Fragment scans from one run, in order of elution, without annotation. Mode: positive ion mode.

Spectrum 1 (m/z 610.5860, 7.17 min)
strong (>30%): 610.5873 575.4909 59.0637
medium (5-30%): 593.5054 592.5747 575.5278 575.5098 534.5478 534.5251 355.0794 339.2803 338.2817 313.2672 312.2672 264.2675
weak (<5%): 574.4745 339.2886 311.2610

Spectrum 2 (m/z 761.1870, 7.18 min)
strong (>30%): 184.0736
medium (5-30%): 759.6299 742.6400 185.0762

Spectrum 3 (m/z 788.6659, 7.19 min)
strong (>30%): 184.0737
medium (5-30%): 786.1161
weak (<5%): 125.0003

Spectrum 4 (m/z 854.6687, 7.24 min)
strong (>30%): 854.6691 796.6237
medium (5-30%): 184.0738

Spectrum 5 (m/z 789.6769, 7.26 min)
strong (>30%): 184.0742
medium (5-30%): 787.1099 185.0767 125.0008

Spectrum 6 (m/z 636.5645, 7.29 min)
strong (>30%): 619.5196 601.5131 339.2809 338.2765 337.2747
weak (<5%): 634.5350 341.2935 336.2592 335.2598 263.2374 95.0855

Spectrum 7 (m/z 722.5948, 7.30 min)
strong (>30%): 581.5416
medium (5-30%): 580.5378 579.5363

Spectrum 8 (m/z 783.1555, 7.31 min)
strong (>30%): 589.0580 184.0734
medium (5-30%): 589.0980 466.8218

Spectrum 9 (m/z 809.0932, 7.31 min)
strong (>30%): 749.5694 749.5455 625.5703 184.0747
medium (5-30%): 783.6353 748.5693 667.5640 625.6539 605.5458
weak (<5%): 185.0769

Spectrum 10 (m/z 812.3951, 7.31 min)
strong (>30%): 184.0742
medium (5-30%): 185.0771

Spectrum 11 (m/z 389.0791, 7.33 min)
strong (>30%): 195.0364 116.9683
medium (5-30%): 371.0554 134.9786

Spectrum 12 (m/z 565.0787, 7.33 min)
strong (>30%): 371.0542
medium (5-30%): 565.0790 329.0077 294.9976 268.9530 195.0351
weak (<5%): 116.9690

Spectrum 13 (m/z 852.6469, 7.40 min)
strong (>30%): 852.6519
medium (5-30%): 184.0742
weak (<5%): 807.6315 794.6009 793.6236 793.5957 793.5751 793.5146 792.5255 669.6304 262.0531 185.0745 162.9548 124.9979

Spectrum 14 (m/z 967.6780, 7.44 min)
strong (>30%): 773.6492
medium (5-30%): 967.6827 184.0732

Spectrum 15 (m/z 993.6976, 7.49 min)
strong (>30%): 993.6956 799.6667
medium (5-30%): 184.0735

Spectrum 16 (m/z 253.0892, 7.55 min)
strong (>30%): 195.0364 116.9684 59.0642
medium (5-30%): 253.0887 134.9794

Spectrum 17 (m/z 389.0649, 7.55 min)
strong (>30%): 195.0362 116.9686
medium (5-30%): 389.0636 371.0557
weak (<5%): 134.9794

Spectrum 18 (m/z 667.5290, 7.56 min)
strong (>30%): 667.5264
medium (5-30%): 607.3878 339.2891 311.2313
weak (<5%): 551.3179 269.2253 175.1507

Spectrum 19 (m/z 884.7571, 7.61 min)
strong (>30%): 884.7598
medium (5-30%): 826.6561 195.0345
weak (<5%): 826.6805 825.5830 813.6877 198.1078 198.0830 184.0868 184.0676 86.0989

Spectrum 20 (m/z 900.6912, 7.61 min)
strong (>30%): 900.6830
medium (5-30%): 184.0737
weak (<5%): 897.8030 842.6679 841.5317 602.3535 238.0851 237.0853 195.0370 86.0969

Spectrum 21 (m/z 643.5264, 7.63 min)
strong (>30%): 625.5203 339.2942 287.2350
medium (5-30%): 613.3118 203.1833

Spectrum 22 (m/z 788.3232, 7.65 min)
strong (>30%): 184.0732
medium (5-30%): 185.0744 125.0007
weak (<5%): 786.1774 769.6594

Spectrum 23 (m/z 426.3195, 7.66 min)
strong (>30%): 426.3207 264.2702 162.9485
medium (5-30%): 417.3138 405.8218 222.0248 222.0182
weak (<5%): 396.7912 294.1978 184.0735

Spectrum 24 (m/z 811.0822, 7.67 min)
strong (>30%): 751.5784 750.5654 627.5822 626.5829
medium (5-30%): 750.6235 627.6082 626.6082 184.0717 146.9818

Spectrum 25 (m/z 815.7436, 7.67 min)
strong (>30%): 185.0769 184.0740
medium (5-30%): 813.1104 797.6797 186.0778

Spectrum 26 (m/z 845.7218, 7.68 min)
strong (>30%): 787.6677
medium (5-30%): 845.7140 776.5884 184.0740
weak (<5%): 652.5964

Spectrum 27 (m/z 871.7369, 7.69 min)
strong (>30%): 813.6844
medium (5-30%): 871.7389 184.0734

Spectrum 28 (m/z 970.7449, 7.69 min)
strong (>30%): 910.6289 787.6693 184.0725
medium (5-30%): 967.6914 787.6421

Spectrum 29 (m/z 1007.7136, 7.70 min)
strong (>30%): 813.6846
medium (5-30%): 1007.7123 184.0731

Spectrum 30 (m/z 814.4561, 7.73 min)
strong (>30%): 184.0738
medium (5-30%): 185.0768
weak (<5%): 812.1049

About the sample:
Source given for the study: Homo sapiens/Rattus norvegicus
Method: QTOF positive mode
Project: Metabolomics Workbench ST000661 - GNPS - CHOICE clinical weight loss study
